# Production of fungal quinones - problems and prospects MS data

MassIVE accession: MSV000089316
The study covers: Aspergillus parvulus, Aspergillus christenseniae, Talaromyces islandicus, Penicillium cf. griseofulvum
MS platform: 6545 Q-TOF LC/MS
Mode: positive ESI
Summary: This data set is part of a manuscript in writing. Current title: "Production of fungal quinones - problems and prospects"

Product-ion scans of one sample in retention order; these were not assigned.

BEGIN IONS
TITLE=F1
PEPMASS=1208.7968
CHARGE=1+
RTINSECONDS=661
259.1676 999
259.2787 54
260.1703 189
631.2864 197
666.5328 86
727.6642 78
915.5926 173
END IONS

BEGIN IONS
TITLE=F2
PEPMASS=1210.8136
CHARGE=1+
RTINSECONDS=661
606.1834 23
691.3411 7
691.6137 8
692.8687 14
747.4157 24
803.4621 20
805.1693 9
839.3762 12
843.5422 20
852.1205 12
855.3419 8
857.4129 48
859.5197 9
913.4694 39
913.8527 13
914.4793 10
916.0060 9
969.5309 97
969.8485 8
970.1396 13
970.5380 22
971.3564 9
1025.5991 123
1081.6647 59
1097.4357 18
1138.0717 9
1204.1200 17
1210.8108 999
END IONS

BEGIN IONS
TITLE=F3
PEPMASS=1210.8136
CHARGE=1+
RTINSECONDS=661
57.0688 132
69.0687 70
163.1100 72
219.1749 68
221.1180 166
249.1839 74
415.1702 83
453.2285 72
543.2964 90
619.2798 62
675.3436 97
691.3442 526
692.3501 55
731.4141 87
747.4075 306
749.4266 63
803.4667 266
839.4000 72
857.4069 999
858.4072 65
859.5331 124
895.4645 123
913.4731 899
915.5922 82
916.0901 60
946.7513 68
969.5345 304
1210.8121 147
END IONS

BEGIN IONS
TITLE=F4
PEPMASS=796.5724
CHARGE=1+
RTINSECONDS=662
43.0165 116
60.0438 603
101.0688 76
102.0905 999
370.1499 64
796.5709 560
END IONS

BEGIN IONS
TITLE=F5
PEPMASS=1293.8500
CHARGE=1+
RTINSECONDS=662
100.9020 8
101.0705 144
273.7148 36
639.4949 94
665.5254 46
910.7837 34
1284.8976 11
1290.1399 22
1293.8453 999
END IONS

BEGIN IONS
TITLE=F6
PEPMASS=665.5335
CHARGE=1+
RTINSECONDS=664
101.0718 22
162.1332 16
439.2010 38
496.2696 111
497.2780 24
552.3322 53
552.8439 9
553.3313 147
554.1855 13
554.3390 36
608.3965 68
609.4009 191
609.4951 34
609.6158 11
610.2419 12
610.3615 10
663.1116 10
665.5333 999
END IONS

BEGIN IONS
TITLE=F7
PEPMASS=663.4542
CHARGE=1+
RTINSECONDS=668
57.0691 102
327.0789 44
383.1402 140
439.2032 594
495.2654 999
496.2683 52
551.3262 132
END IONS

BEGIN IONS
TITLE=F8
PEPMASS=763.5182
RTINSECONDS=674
60.0442 75
101.0702 999
102.0904 154
763.5163 322
END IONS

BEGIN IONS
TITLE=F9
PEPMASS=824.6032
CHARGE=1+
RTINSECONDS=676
60.0439 502
101.0696 146
102.0904 999
END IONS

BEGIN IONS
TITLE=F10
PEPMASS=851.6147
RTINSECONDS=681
59.0596 42
60.0438 114
101.0698 999
102.0905 140
851.6138 363
END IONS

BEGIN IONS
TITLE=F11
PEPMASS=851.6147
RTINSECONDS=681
59.0597 248
60.0438 381
101.0701 999
102.0899 56
END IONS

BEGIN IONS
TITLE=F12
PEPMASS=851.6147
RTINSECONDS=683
60.0439 129
101.0700 999
849.8225 44
851.6141 718
END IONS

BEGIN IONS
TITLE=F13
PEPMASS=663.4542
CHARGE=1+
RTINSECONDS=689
57.0691 278
383.1397 487
439.2024 547
495.2660 999
496.2663 132
551.3340 83
END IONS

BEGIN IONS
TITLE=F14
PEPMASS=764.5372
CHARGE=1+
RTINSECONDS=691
60.0439 393
101.0703 405
102.0904 999
764.5342 407
END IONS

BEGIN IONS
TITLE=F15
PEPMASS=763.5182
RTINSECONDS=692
60.0435 80
101.0698 999
102.0906 170
763.5151 301
END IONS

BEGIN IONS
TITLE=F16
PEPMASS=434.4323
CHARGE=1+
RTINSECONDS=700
57.0692 105
130.1573 171
186.2216 999
187.2258 62
END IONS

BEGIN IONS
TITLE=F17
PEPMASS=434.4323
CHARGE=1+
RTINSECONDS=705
57.0688 108
74.0957 69
130.1596 132
186.2210 999
END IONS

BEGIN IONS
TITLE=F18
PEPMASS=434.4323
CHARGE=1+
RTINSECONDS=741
74.0949 118
130.1585 160
186.2213 999
END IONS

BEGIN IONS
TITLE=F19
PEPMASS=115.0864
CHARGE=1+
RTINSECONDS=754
42.0336 999
END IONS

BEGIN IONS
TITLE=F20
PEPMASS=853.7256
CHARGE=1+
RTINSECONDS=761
43.0531 193
71.0849 171
263.2339 211
551.4954 80
552.2846 42
573.4758 118
575.5039 287
584.0618 71
597.4792 783
598.4910 121
785.6213 189
786.4487 34
848.8048 69
853.7230 999
END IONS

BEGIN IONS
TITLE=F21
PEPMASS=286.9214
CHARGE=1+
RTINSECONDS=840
209.8735 456
227.8839 999
245.8949 125
END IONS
